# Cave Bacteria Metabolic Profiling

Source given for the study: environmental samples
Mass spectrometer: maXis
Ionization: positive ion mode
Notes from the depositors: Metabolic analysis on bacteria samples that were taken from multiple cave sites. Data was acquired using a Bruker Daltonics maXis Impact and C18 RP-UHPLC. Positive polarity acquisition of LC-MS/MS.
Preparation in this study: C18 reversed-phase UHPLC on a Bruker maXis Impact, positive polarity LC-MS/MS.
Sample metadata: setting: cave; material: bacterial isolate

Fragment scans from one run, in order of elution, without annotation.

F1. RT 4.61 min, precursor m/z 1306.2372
mzs: [227.1039, 229.1182, 344.1815, 453.2471, 472.2422, 583.3251, 585.3206, 653.3629, 654.3659, 926.4988, 927.4990, 928.5062, 1032.6068, 1033.6110]
intensities: [20, 12, 100, 14, 16, 35, 12, 34, 13, 64, 45, 18, 12, 12]

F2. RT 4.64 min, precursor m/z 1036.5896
mzs: [199.1089, 227.1019, 229.1147, 247.1260, 326.1709, 342.1805, 344.1793, 345.1866, 346.1860, 428.2133, 455.2612, 583.3204, 926.4880, 927.4948]
intensities: [11, 23, 16, 9, 9, 7, 100, 15, 8, 16, 11, 25, 17, 10]

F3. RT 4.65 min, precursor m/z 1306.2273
mzs: [227.1030, 340.1579, 344.1798, 345.1862, 472.2402, 583.3239, 584.3178, 636.3361, 653.3524, 654.3592, 926.4930, 927.4985, 933.5350, 1025.5660]
intensities: [35, 28, 100, 29, 28, 35, 23, 17, 19, 17, 53, 53, 14, 14]

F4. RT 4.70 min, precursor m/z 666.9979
mzs: [110.0704, 126.0543, 183.1493, 213.0865, 244.1306, 245.1295, 278.1451, 296.1593, 341.1831, 342.1853, 367.2319, 388.1670, 395.2327, 455.2166]
intensities: [34, 30, 26, 31, 72, 27, 30, 29, 100, 32, 34, 24, 26, 25]

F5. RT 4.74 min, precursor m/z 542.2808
mzs: [110.0704, 116.0722, 120.0813, 136.0765, 155.0841, 183.1495, 187.1093, 213.0869, 217.1336, 229.1572, 235.1450, 245.1288, 284.1631, 337.2230]
intensities: [44, 43, 38, 100, 57, 81, 51, 60, 46, 44, 41, 59, 39, 42]

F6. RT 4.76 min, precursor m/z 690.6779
mzs: [104.0532, 120.0811, 195.1135, 226.1190, 235.1186, 269.1082, 323.1701, 331.1613, 363.1780, 380.1740, 397.1658, 428.2126, 429.2173, 485.2395]
intensities: [19, 36, 29, 34, 20, 25, 23, 47, 20, 24, 27, 100, 20, 18]

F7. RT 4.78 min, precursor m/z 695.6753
mzs: [120.0802, 212.1385, 226.1183, 229.1528, 244.1271, 266.1219, 278.1502, 296.1593, 331.1594, 367.2320, 413.1638, 428.2129, 429.2184, 493.7417]
intensities: [40, 37, 40, 26, 46, 27, 31, 32, 58, 26, 29, 100, 45, 42]

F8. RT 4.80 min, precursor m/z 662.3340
mzs: [110.0705, 120.0802, 147.0784, 235.1181, 244.1298, 245.1315, 269.1079, 278.1501, 341.1815, 342.1834, 363.1753, 377.2202, 395.2290, 397.1636]
intensities: [15, 16, 24, 18, 65, 13, 16, 14, 100, 15, 14, 16, 14, 21]

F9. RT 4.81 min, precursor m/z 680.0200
mzs: [116.0711, 226.1201, 229.1574, 230.1151, 266.1208, 278.1493, 315.1559, 323.1712, 327.1453, 363.1760, 420.2169, 526.2676, 527.2838, 573.3233]
intensities: [44, 47, 39, 36, 54, 54, 55, 38, 51, 47, 45, 41, 100, 38]

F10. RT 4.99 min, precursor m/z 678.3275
mzs: [116.0696, 183.1500, 205.1195, 211.1449, 226.1197, 266.1268, 278.1458, 325.1291, 326.1329, 326.2101, 353.1259, 354.1266, 450.1713, 527.2840]
intensities: [17, 61, 27, 57, 20, 21, 23, 100, 24, 31, 64, 21, 24, 19]

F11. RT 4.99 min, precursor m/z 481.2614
mzs: [110.0697, 141.1101, 152.0684, 172.0971, 195.1134, 251.1524, 267.1152, 279.0789, 313.2039, 361.1689, 363.1856, 375.1892, 424.2147, 481.2629]
intensities: [28, 15, 16, 28, 17, 16, 14, 19, 15, 16, 25, 14, 21, 100]

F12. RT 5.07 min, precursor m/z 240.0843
mzs: [84.0443, 95.0495, 109.0658, 119.0850, 120.0871, 121.0935, 135.1088, 136.1124, 137.1197, 148.0765, 150.1288, 178.1234, 179.1270, 238.1464]
intensities: [10, 10, 13, 8, 8, 9, 8, 23, 7, 24, 7, 100, 18, 9]

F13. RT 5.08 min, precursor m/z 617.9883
mzs: [120.0811, 126.0570, 147.0770, 195.1135, 227.1013, 235.1203, 244.1296, 266.1260, 278.1510, 341.1836, 363.1765, 377.2198, 395.2269, 419.7197]
intensities: [28, 18, 19, 24, 15, 22, 100, 27, 22, 71, 22, 16, 22, 24]

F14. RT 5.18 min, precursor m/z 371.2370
mzs: [100.0767, 129.1031, 131.0332, 160.0473, 181.0743, 199.0822, 229.0612, 230.1171, 259.0831, 266.1283, 273.1324, 289.0935, 329.1933, 371.2369]
intensities: [15, 18, 14, 15, 18, 14, 14, 15, 18, 13, 26, 14, 19, 100]

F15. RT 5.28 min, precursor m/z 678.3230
mzs: [183.1495, 205.1185, 211.1444, 226.1175, 229.1553, 258.0509, 266.1270, 325.1289, 326.1306, 326.2047, 353.1219, 354.1259, 450.1736, 527.2799]
intensities: [90, 13, 40, 13, 17, 30, 18, 100, 24, 32, 56, 15, 20, 15]

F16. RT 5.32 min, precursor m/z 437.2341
mzs: [102.0575, 110.0742, 116.0667, 117.0735, 120.0794, 129.1018, 146.0373, 167.0910, 233.1907, 254.1000, 319.1368, 390.6957, 404.3406, 437.2346]
intensities: [14, 23, 18, 14, 30, 36, 14, 17, 17, 23, 14, 15, 15, 100]

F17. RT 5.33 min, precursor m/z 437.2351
mzs: [84.0454, 86.0964, 110.0705, 129.1010, 136.0784, 159.0905, 167.0889, 172.1003, 233.1889, 259.1443, 303.9636, 327.1359, 344.7187, 437.2369]
intensities: [23, 29, 23, 30, 17, 16, 15, 16, 39, 15, 15, 22, 15, 100]

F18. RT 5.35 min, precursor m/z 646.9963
mzs: [98.0612, 110.0716, 120.0810, 155.0912, 195.1111, 226.1168, 235.1184, 266.1253, 296.1595, 331.1610, 395.2272, 428.2114, 558.2896, 573.3142]
intensities: [34, 51, 49, 40, 36, 39, 42, 80, 31, 56, 39, 100, 31, 35]

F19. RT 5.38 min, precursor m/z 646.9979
mzs: [110.0684, 120.0813, 155.0903, 155.1181, 183.1504, 195.1136, 226.1157, 235.1198, 278.1487, 331.1574, 363.1823, 395.2242, 428.2137, 628.2972]
intensities: [34, 43, 28, 26, 33, 29, 32, 27, 65, 42, 44, 28, 100, 37]

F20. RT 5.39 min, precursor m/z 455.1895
mzs: [136.0794, 146.0591, 172.0935, 185.0714, 197.1354, 212.0840, 213.0662, 254.1023, 280.1456, 295.2012, 350.1548, 371.2065, 395.1687, 453.2239]
intensities: [18, 18, 17, 20, 14, 16, 22, 18, 100, 16, 15, 15, 29, 16]

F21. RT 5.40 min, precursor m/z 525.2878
mzs: [84.0814, 110.0726, 156.0750, 213.0943, 229.1564, 293.1352, 308.1371, 321.1437, 327.1680, 343.1820, 374.0690, 392.1402, 420.2275, 525.2874]
intensities: [14, 17, 11, 9, 12, 10, 10, 13, 9, 12, 11, 9, 11, 100]

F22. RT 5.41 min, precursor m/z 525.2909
mzs: [84.0469, 86.0967, 110.0710, 129.1045, 130.0579, 167.0753, 169.1345, 183.1601, 207.1286, 295.1712, 309.2100, 439.2320, 445.2180, 525.2900]
intensities: [10, 10, 14, 13, 9, 10, 11, 11, 9, 11, 10, 9, 11, 100]

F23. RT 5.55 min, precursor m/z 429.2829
mzs: [84.0816, 86.0979, 110.0702, 130.0839, 133.0631, 133.0847, 158.1111, 212.0929, 229.1528, 301.1921, 357.1425, 387.2361, 388.2365, 429.2841]
intensities: [6, 12, 15, 7, 7, 6, 7, 8, 6, 7, 6, 11, 6, 100]

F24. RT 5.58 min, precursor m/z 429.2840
mzs: [67.0795, 86.0949, 87.0474, 110.0743, 129.1034, 133.0668, 212.0901, 241.1063, 279.1391, 289.1001, 364.0197, 385.2011, 387.2396, 429.2835]
intensities: [5, 5, 5, 7, 7, 14, 5, 5, 5, 6, 5, 6, 13, 100]

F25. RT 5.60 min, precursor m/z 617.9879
mzs: [120.0809, 126.0556, 147.0730, 183.1512, 244.1300, 259.1375, 266.1252, 278.1501, 315.1536, 341.1835, 342.1939, 363.1824, 367.2386, 573.3165]
intensities: [27, 21, 31, 30, 100, 23, 43, 28, 19, 60, 45, 34, 18, 26]

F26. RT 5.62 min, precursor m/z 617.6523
mzs: [120.0809, 227.1049, 235.1227, 244.1291, 259.1369, 278.1495, 296.1689, 341.1823, 342.1811, 363.1770, 395.2324, 405.7253, 420.2221, 468.2393]
intensities: [37, 26, 21, 61, 21, 36, 27, 100, 23, 41, 32, 21, 24, 27]

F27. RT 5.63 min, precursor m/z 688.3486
mzs: [116.0735, 155.0937, 183.1496, 184.1535, 211.1456, 212.1454, 237.1284, 268.0718, 326.2066, 335.1507, 336.1548, 363.1445, 364.1523, 460.2026]
intensities: [15, 14, 87, 21, 51, 17, 16, 30, 30, 100, 32, 50, 30, 22]

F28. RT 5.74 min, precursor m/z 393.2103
mzs: [77.0274, 84.9609, 90.9783, 93.0721, 108.8572, 110.0718, 139.0591, 188.1131, 211.1508, 225.1447, 232.0813, 334.1756, 387.0121, 393.2106]
intensities: [11, 12, 16, 12, 11, 37, 14, 11, 17, 11, 11, 12, 11, 100]

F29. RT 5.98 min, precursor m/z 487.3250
mzs: [136.0782, 213.0406, 235.1126, 250.1088, 263.0704, 281.0884, 296.0324, 329.1686, 329.1931, 380.2116, 395.7353, 431.2315, 445.2782, 487.3249]
intensities: [11, 12, 10, 12, 9, 10, 11, 10, 10, 10, 10, 11, 18, 100]

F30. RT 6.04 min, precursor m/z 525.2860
mzs: [76.9975, 110.0719, 119.0851, 179.0901, 186.1086, 256.1619, 285.2445, 291.1889, 306.1299, 349.1965, 362.1936, 459.9806, 505.1949, 525.2894]
intensities: [10, 11, 10, 15, 11, 10, 12, 10, 13, 11, 10, 10, 12, 100]

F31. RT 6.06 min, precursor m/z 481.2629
mzs: [110.0693, 120.9928, 129.1023, 130.1032, 160.0791, 172.0992, 185.1660, 186.1167, 197.1277, 279.1720, 299.1587, 397.9091, 423.9815, 481.2606]
intensities: [10, 8, 9, 11, 7, 10, 7, 9, 8, 7, 7, 7, 7, 100]

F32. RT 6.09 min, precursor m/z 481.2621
mzs: [102.0721, 103.0423, 150.0722, 172.0998, 177.1057, 188.0142, 189.7709, 201.0909, 212.1419, 217.1187, 254.0963, 336.1923, 394.1982, 481.2625]
intensities: [11, 8, 7, 18, 7, 9, 7, 7, 8, 7, 8, 8, 7, 100]

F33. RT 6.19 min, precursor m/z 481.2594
mzs: [110.0734, 123.0858, 158.0862, 162.1028, 172.0998, 187.1121, 189.9275, 254.0987, 265.1156, 268.1223, 342.9845, 382.1877, 456.1270, 481.2651]
intensities: [8, 7, 7, 7, 17, 7, 8, 14, 7, 7, 7, 7, 8, 100]

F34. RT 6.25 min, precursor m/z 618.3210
mzs: [98.0606, 115.0878, 120.0780, 138.0739, 148.0608, 179.1279, 207.1520, 244.1337, 266.1263, 341.1841, 477.9911, 504.1201, 539.9999, 557.3250]
intensities: [43, 52, 75, 46, 43, 44, 45, 100, 54, 63, 52, 52, 66, 51]

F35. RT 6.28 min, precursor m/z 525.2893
mzs: [102.0745, 112.0872, 117.0917, 193.2101, 215.1208, 224.0850, 254.0990, 256.8441, 317.1965, 335.1606, 349.7030, 413.1927, 475.2239, 525.2919]
intensities: [9, 12, 7, 8, 7, 7, 10, 8, 8, 8, 9, 8, 8, 100]

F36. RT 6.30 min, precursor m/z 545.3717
mzs: [101.0727, 113.1123, 129.1034, 172.0923, 184.0745, 249.1806, 317.1474, 323.1740, 335.1506, 380.7283, 426.7132, 503.3250, 504.3223, 545.3680]
intensities: [4, 5, 7, 6, 6, 6, 4, 4, 6, 4, 4, 11, 4, 100]

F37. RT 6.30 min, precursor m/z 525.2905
mzs: [111.9988, 136.0609, 170.9858, 214.0404, 214.1015, 215.1411, 267.1816, 301.1770, 317.1392, 323.1548, 335.1571, 353.1694, 523.2675, 525.2897]
intensities: [9, 9, 8, 9, 9, 8, 8, 15, 13, 11, 15, 12, 10, 100]

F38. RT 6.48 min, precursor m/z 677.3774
mzs: [97.0391, 266.1177, 323.1812, 347.1713, 347.6773, 357.1847, 363.1847, 368.6967, 393.2297, 395.2268, 515.3214, 516.3274, 675.3680, 677.3760]
intensities: [2, 2, 2, 5, 2, 2, 2, 1, 1, 2, 11, 4, 2, 100]

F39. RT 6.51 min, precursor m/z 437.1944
mzs: [83.0878, 86.0601, 116.9864, 134.1065, 137.1716, 138.9912, 158.0806, 183.1584, 194.1159, 231.1285, 240.0832, 249.0420, 249.1111, 344.1901]
intensities: [51, 52, 50, 54, 50, 53, 100, 50, 58, 57, 75, 50, 51, 52]

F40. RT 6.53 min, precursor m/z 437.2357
mzs: [79.0538, 129.1007, 167.0733, 167.1427, 174.1062, 197.1033, 229.1533, 236.1876, 243.0957, 257.1597, 280.1471, 336.2668, 347.4096, 437.2371]
intensities: [10, 9, 7, 6, 7, 9, 7, 7, 7, 7, 7, 7, 8, 100]

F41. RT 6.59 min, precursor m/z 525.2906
mzs: [87.0514, 110.0698, 117.0702, 129.1021, 130.0675, 140.0784, 156.0636, 185.1289, 264.0524, 331.1866, 334.1341, 397.1537, 482.2614, 525.2918]
intensities: [9, 7, 7, 7, 7, 10, 7, 7, 7, 8, 8, 7, 7, 100]

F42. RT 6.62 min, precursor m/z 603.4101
mzs: [110.1093, 166.0931, 197.1284, 203.0045, 211.1046, 270.9959, 383.4172, 392.6778, 426.2330, 461.2491, 514.4017, 562.3578, 601.2616, 603.4119]
intensities: [5, 5, 8, 4, 4, 7, 5, 5, 5, 5, 5, 7, 16, 100]

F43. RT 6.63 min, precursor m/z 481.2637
mzs: [57.0106, 172.0967, 172.1236, 178.0839, 194.0842, 229.9483, 243.1917, 268.1509, 279.0434, 303.6747, 365.8470, 439.8752, 465.2794, 481.2674]
intensities: [7, 14, 7, 7, 6, 6, 6, 6, 6, 7, 6, 6, 6, 100]

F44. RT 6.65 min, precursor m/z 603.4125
mzs: [109.0544, 132.9855, 144.0659, 232.9333, 253.0673, 273.9666, 275.0403, 321.2529, 341.2352, 343.1584, 368.0063, 508.7418, 601.2693, 603.4112]
intensities: [4, 5, 4, 5, 4, 4, 4, 4, 5, 7, 4, 5, 19, 100]

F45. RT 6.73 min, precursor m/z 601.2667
mzs: [116.0745, 138.0719, 195.1160, 270.9871, 297.8561, 307.1700, 315.1717, 353.9090, 357.1476, 525.1841, 553.3912, 554.2099, 598.4143, 601.2676]
intensities: [4, 3, 4, 12, 4, 6, 6, 4, 4, 3, 3, 4, 4, 100]

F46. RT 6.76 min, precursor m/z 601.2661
mzs: [86.1044, 103.9813, 119.0682, 151.0755, 154.0686, 236.9399, 249.1676, 271.0233, 331.1998, 334.2397, 344.2014, 376.2492, 537.2744, 601.2680]
intensities: [8, 7, 7, 8, 9, 7, 7, 8, 7, 8, 7, 10, 9, 100]

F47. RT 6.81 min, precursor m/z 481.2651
mzs: [98.9755, 107.0851, 130.0834, 158.0091, 172.1034, 193.1191, 227.1328, 240.8880, 254.1034, 265.1811, 330.1385, 399.8085, 424.3028, 481.2653]
intensities: [8, 15, 8, 8, 18, 7, 7, 7, 14, 9, 7, 7, 7, 100]

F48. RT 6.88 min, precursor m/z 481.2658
mzs: [132.0816, 146.0770, 172.1001, 177.0933, 194.0843, 237.1142, 247.1822, 257.7817, 269.1155, 284.0936, 313.2792, 345.2383, 372.0058, 481.2642]
intensities: [5, 5, 13, 5, 7, 5, 5, 5, 6, 6, 5, 5, 5, 100]

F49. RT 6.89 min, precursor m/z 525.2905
mzs: [109.1034, 130.0856, 148.0417, 172.0974, 173.1031, 186.1093, 211.7840, 236.1296, 254.1013, 258.1616, 313.1208, 317.1471, 335.2725, 525.2916]
intensities: [8, 7, 6, 18, 6, 11, 7, 6, 8, 6, 7, 7, 6, 100]

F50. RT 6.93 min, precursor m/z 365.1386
mzs: [84.9627, 105.0385, 109.1042, 124.1159, 127.0586, 148.1142, 163.0815, 172.1003, 182.1282, 209.1482, 254.1371, 305.0481, 347.2207, 365.1369]
intensities: [11, 11, 11, 10, 10, 10, 10, 15, 10, 12, 20, 10, 11, 100]

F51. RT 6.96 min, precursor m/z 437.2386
mzs: [110.9810, 125.1546, 136.9948, 160.0999, 179.1095, 185.0797, 209.9166, 265.1455, 294.2920, 315.0869, 320.2417, 385.0777, 422.3887, 437.2381]
intensities: [10, 10, 8, 9, 9, 14, 9, 10, 9, 10, 9, 8, 10, 100]

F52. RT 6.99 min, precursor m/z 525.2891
mzs: [99.0467, 112.0894, 122.1067, 140.9786, 172.0986, 186.1093, 254.1372, 270.1647, 276.0665, 285.1769, 312.1844, 365.1292, 395.1677, 525.2917]
intensities: [9, 8, 7, 9, 11, 7, 7, 7, 7, 6, 7, 7, 7, 100]

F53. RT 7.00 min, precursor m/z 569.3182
mzs: [150.1120, 165.1493, 183.0280, 188.2278, 275.1524, 301.1205, 302.1389, 312.6814, 317.1578, 317.2109, 357.1473, 365.1383, 489.3285, 569.3199]
intensities: [11, 12, 12, 12, 14, 13, 11, 12, 12, 13, 12, 14, 12, 100]

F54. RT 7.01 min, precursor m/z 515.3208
mzs: [92.0794, 107.0870, 150.1605, 158.0864, 185.0445, 189.1305, 207.1419, 216.1423, 234.1505, 298.9991, 342.0836, 353.2610, 363.0426, 515.3212]
intensities: [6, 6, 7, 5, 13, 6, 16, 6, 6, 6, 5, 6, 6, 100]

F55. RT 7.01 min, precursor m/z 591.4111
mzs: [86.0951, 98.0993, 120.0962, 244.1753, 280.0903, 293.9949, 304.1078, 313.2764, 337.1127, 345.1050, 365.1342, 457.2278, 477.1063, 591.4101]
intensities: [9, 9, 8, 8, 9, 8, 8, 8, 9, 8, 23, 8, 8, 100]

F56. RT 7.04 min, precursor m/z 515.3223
mzs: [85.0342, 130.0889, 131.0031, 185.0443, 207.1693, 233.1905, 266.1463, 279.7978, 280.1517, 281.1794, 383.2539, 455.7203, 513.1989, 515.3219]
intensities: [4, 4, 4, 5, 4, 9, 4, 4, 4, 4, 4, 4, 4, 100]

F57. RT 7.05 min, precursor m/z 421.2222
mzs: [46.0365, 110.0739, 110.9788, 136.0818, 137.1413, 148.0647, 172.0994, 199.0897, 235.0647, 363.1686, 375.2485, 381.2485, 419.3055, 421.2219]
intensities: [9, 8, 8, 8, 8, 8, 11, 9, 8, 7, 11, 7, 11, 100]

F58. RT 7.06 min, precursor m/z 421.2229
mzs: [130.0879, 139.1107, 144.0659, 160.0696, 169.1040, 173.0142, 184.0971, 209.1482, 294.9297, 304.0525, 337.0034, 341.2571, 362.2306, 421.2222]
intensities: [10, 10, 10, 11, 11, 9, 10, 12, 10, 10, 10, 10, 14, 100]

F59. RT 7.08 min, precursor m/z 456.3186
mzs: [81.0744, 154.8392, 164.1112, 182.0074, 205.0876, 233.1893, 265.1420, 268.1315, 327.1939, 331.2115, 407.1671, 413.3312, 435.9361, 453.1905]
intensities: [49, 50, 39, 39, 100, 48, 40, 40, 38, 59, 40, 40, 43, 44]

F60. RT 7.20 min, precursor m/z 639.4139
mzs: [65.9773, 111.0397, 121.0898, 172.1022, 239.1268, 254.1059, 256.9179, 289.1724, 301.1441, 339.1825, 361.2333, 375.2069, 509.4915, 639.4127]
intensities: [5, 5, 5, 5, 6, 5, 6, 5, 5, 5, 6, 7, 5, 100]

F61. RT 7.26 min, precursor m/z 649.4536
mzs: [129.1083, 243.9493, 259.1340, 301.1417, 301.2107, 317.1902, 326.8210, 327.2343, 344.2425, 345.2796, 376.2359, 407.9506, 415.0434, 649.4558]
intensities: [11, 8, 9, 11, 10, 10, 9, 13, 10, 9, 9, 9, 9, 100]

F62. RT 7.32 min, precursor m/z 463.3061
mzs: [105.0728, 127.0880, 157.0912, 169.0885, 171.0643, 172.1037, 215.0908, 250.1951, 252.1282, 407.1931, 409.4173, 437.2205, 438.2769, 463.3064]
intensities: [7, 7, 8, 9, 6, 10, 7, 6, 7, 6, 6, 6, 6, 100]

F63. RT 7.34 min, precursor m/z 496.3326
mzs: [161.1002, 164.9350, 175.1546, 203.1183, 209.0107, 215.0659, 225.0916, 276.1579, 293.9923, 322.1621, 331.2233, 437.2453, 479.2636, 496.3334]
intensities: [6, 7, 7, 7, 6, 6, 7, 6, 6, 8, 6, 7, 7, 100]

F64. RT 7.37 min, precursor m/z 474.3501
mzs: [130.0881, 166.0628, 172.0939, 173.1345, 255.2130, 265.1749, 302.1436, 381.1212, 393.1129, 393.2304, 414.2582, 415.2701, 416.2812, 474.3521]
intensities: [47, 48, 43, 81, 46, 45, 56, 57, 49, 79, 47, 65, 60, 100]

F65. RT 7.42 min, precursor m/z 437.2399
mzs: [87.0664, 111.1173, 113.0577, 149.0983, 170.9914, 179.9248, 187.0066, 268.0475, 324.1170, 355.1850, 355.2646, 397.2813, 414.1772, 437.2391]
intensities: [6, 6, 6, 7, 9, 6, 8, 10, 7, 7, 6, 6, 8, 100]

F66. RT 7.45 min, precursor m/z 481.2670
mzs: [97.0802, 113.1018, 172.0991, 193.0942, 198.9693, 254.0358, 254.1057, 290.1328, 310.0437, 355.2115, 365.2924, 381.1866, 479.3469, 481.2637]
intensities: [8, 8, 10, 9, 7, 7, 10, 8, 7, 9, 7, 7, 7, 100]

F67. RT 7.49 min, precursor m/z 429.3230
mzs: [137.1394, 139.0760, 153.0713, 158.9730, 187.0466, 202.1396, 203.0223, 276.1168, 311.2969, 312.3044, 346.7183, 353.7155, 361.3068, 429.3224]
intensities: [2, 2, 1, 1, 2, 1, 1, 1, 10, 2, 1, 1, 1, 100]

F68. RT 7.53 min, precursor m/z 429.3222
mzs: [90.9808, 172.0982, 173.9993, 175.1116, 280.9304, 311.2983, 312.3012, 329.2479, 353.2297, 367.2299, 371.1946, 414.3840, 426.9942, 429.3235]
intensities: [7, 7, 5, 5, 5, 37, 10, 8, 5, 5, 5, 5, 5, 100]

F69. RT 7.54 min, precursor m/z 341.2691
mzs: [86.1009, 92.0854, 107.0873, 148.1140, 163.0818, 165.1853, 187.1144, 187.2123, 193.1636, 215.1184, 246.0214, 285.2545, 289.1725, 341.2684]
intensities: [4, 4, 4, 4, 4, 4, 4, 4, 4, 4, 4, 4, 5, 100]

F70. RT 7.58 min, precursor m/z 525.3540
mzs: [81.0710, 123.1187, 132.9881, 158.0894, 172.0974, 195.0857, 246.1851, 254.0997, 331.2140, 374.0875, 433.9142, 445.2755, 447.2863, 525.3531]
intensities: [3, 3, 3, 5, 4, 4, 3, 3, 3, 3, 4, 4, 3, 100]

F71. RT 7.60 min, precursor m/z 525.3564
mzs: [99.0452, 131.0538, 172.0991, 236.1276, 240.0906, 297.2437, 301.1408, 325.2124, 355.0744, 389.2558, 425.1361, 447.2916, 505.3358, 525.3538]
intensities: [3, 3, 7, 3, 7, 5, 5, 3, 3, 3, 3, 6, 5, 100]

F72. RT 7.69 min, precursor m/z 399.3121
mzs: [121.0636, 129.0234, 135.0851, 138.0558, 143.0945, 153.0392, 204.0602, 216.1840, 258.1144, 279.0908, 311.2958, 344.2722, 397.2329, 399.3127]
intensities: [8, 9, 8, 9, 8, 10, 8, 8, 8, 9, 10, 9, 25, 100]

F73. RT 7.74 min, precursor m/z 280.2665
mzs: [48.9432, 88.0487, 95.0865, 101.0619, 106.0902, 107.0876, 120.8627, 121.0305, 129.0589, 149.0262, 149.1010, 150.0336, 161.1370, 211.2067]
intensities: [7, 10, 8, 11, 8, 7, 8, 12, 8, 100, 9, 12, 7, 8]

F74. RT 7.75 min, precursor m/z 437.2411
mzs: [86.0955, 90.9818, 107.0538, 111.0505, 136.0824, 162.1332, 163.1118, 196.9814, 211.9237, 212.0598, 218.0648, 256.3071, 262.1672, 437.2411]
intensities: [8, 9, 9, 9, 8, 10, 13, 8, 9, 8, 8, 9, 10, 100]

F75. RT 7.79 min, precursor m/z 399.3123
mzs: [91.0584, 109.1005, 119.0469, 119.9640, 120.9916, 121.1054, 197.1963, 257.1448, 259.1473, 285.1079, 331.2204, 343.2162, 397.2357, 399.3135]
intensities: [3, 3, 3, 3, 4, 3, 3, 3, 4, 12, 3, 4, 13, 100]

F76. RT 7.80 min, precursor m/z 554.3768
mzs: [158.9656, 172.1026, 216.1416, 234.1492, 235.1418, 236.1721, 244.1289, 301.1438, 308.1516, 390.2604, 469.3487, 506.3433, 530.3760, 554.3768]
intensities: [7, 6, 8, 6, 7, 7, 6, 5, 5, 7, 7, 6, 5, 100]

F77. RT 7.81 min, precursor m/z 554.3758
mzs: [90.9759, 173.0958, 188.1574, 244.1325, 246.1495, 260.1643, 263.1348, 280.1546, 308.1502, 326.9077, 388.2479, 440.2290, 469.3478, 554.3752]
intensities: [3, 4, 3, 3, 3, 3, 3, 3, 4, 3, 3, 3, 6, 100]

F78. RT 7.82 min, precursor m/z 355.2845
mzs: [109.1047, 111.0986, 113.0831, 128.9797, 136.1194, 174.9865, 175.1522, 183.1044, 184.1082, 213.0536, 223.1456, 255.0355, 295.2927, 355.2855]
intensities: [12, 10, 16, 11, 10, 10, 10, 13, 11, 10, 10, 10, 10, 100]

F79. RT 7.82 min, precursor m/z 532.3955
mzs: [79.0629, 80.0718, 100.0903, 108.0875, 115.0746, 136.0614, 157.1239, 163.0871, 173.1036, 175.1307, 235.1386, 301.1420, 472.3062, 532.3964]
intensities: [39, 42, 41, 41, 58, 40, 43, 40, 46, 52, 45, 45, 52, 100]

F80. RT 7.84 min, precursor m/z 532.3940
mzs: [87.0446, 88.0542, 97.0629, 108.0880, 117.0917, 136.0708, 157.1245, 173.0279, 175.1341, 235.1143, 249.1056, 255.1499, 529.5219, 532.3953]
intensities: [33, 23, 16, 19, 40, 17, 26, 19, 17, 19, 17, 17, 17, 100]

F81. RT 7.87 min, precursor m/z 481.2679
mzs: [121.1075, 141.0262, 149.0986, 167.0816, 172.1007, 173.0932, 181.1242, 184.1086, 193.0562, 216.1199, 236.1344, 276.1698, 330.2117, 481.2670]
intensities: [6, 8, 5, 6, 9, 10, 5, 5, 10, 5, 14, 6, 6, 100]

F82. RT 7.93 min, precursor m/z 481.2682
mzs: [126.9649, 150.1295, 172.0945, 186.1262, 205.0611, 265.1333, 281.1704, 299.0627, 321.2465, 421.2534, 422.2736, 479.2448, 479.3340, 481.2648]
intensities: [12, 10, 20, 10, 13, 11, 11, 12, 10, 15, 12, 12, 11, 100]

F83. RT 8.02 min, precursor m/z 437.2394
mzs: [158.0794, 167.0301, 172.0955, 184.8898, 186.8970, 190.1586, 196.1896, 221.0157, 247.0859, 254.1093, 277.1350, 384.2169, 392.2617, 437.2388]
intensities: [5, 8, 10, 9, 5, 6, 9, 5, 6, 5, 5, 5, 5, 100]

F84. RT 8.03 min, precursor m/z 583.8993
mzs: [117.0964, 150.0369, 155.0773, 177.0548, 184.8931, 252.8893, 265.0832, 283.2639, 301.1508, 321.0648, 326.2178, 331.2202, 369.2057, 583.8976]
intensities: [9, 21, 11, 10, 13, 8, 9, 9, 9, 8, 9, 8, 13, 100]

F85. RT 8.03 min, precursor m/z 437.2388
mzs: [95.0853, 125.9701, 148.0881, 184.8897, 207.1128, 245.9438, 254.1062, 260.1592, 272.2231, 299.0656, 337.8444, 352.2254, 376.3712, 437.2413]
intensities: [7, 7, 7, 10, 6, 7, 7, 8, 8, 7, 7, 7, 7, 100]

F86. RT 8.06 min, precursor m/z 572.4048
mzs: [117.0937, 183.0688, 313.2017, 371.2407, 389.2554, 390.2580, 400.2431, 445.2856, 447.2958, 448.3005, 505.3390, 563.3771, 569.3217, 570.3294]
intensities: [24, 17, 24, 23, 49, 21, 19, 19, 100, 23, 44, 43, 48, 25]

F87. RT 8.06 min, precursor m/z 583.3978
mzs: [171.0826, 172.0980, 211.1002, 247.0609, 254.0986, 282.0909, 389.2581, 441.2785, 447.2929, 505.3362, 579.6252, 580.3633, 581.3206, 583.3981]
intensities: [2, 3, 3, 2, 2, 2, 4, 2, 3, 3, 2, 2, 3, 100]

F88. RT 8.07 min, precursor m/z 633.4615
mzs: [172.1163, 181.1319, 184.9023, 204.8674, 244.0922, 291.2010, 303.1978, 343.2807, 346.8810, 393.2268, 431.1692, 447.0471, 473.2385, 633.4604]
intensities: [10, 10, 8, 7, 7, 7, 7, 6, 6, 7, 7, 7, 8, 100]

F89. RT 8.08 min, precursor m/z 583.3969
mzs: [87.0479, 99.0786, 115.0767, 124.1162, 133.0872, 211.0967, 293.1710, 327.2343, 331.2054, 371.2389, 389.2534, 447.2979, 581.3916, 583.3971]
intensities: [2, 2, 2, 2, 3, 5, 3, 2, 3, 4, 4, 3, 3, 100]

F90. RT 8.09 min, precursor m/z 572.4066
mzs: [117.0968, 233.1717, 313.2025, 331.2133, 389.2533, 390.2545, 429.2882, 447.2950, 487.3225, 505.3376, 506.3414, 563.3773, 569.3196, 570.3214]
intensities: [36, 23, 43, 49, 77, 27, 24, 100, 27, 40, 38, 46, 43, 24]

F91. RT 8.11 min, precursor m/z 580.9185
mzs: [172.0974, 175.1358, 211.1013, 301.1387, 313.1995, 327.2383, 331.2070, 366.2707, 389.2462, 390.2469, 447.3020, 505.3412, 579.3521, 579.4029]
intensities: [47, 73, 68, 44, 71, 52, 56, 35, 100, 34, 74, 64, 80, 40]
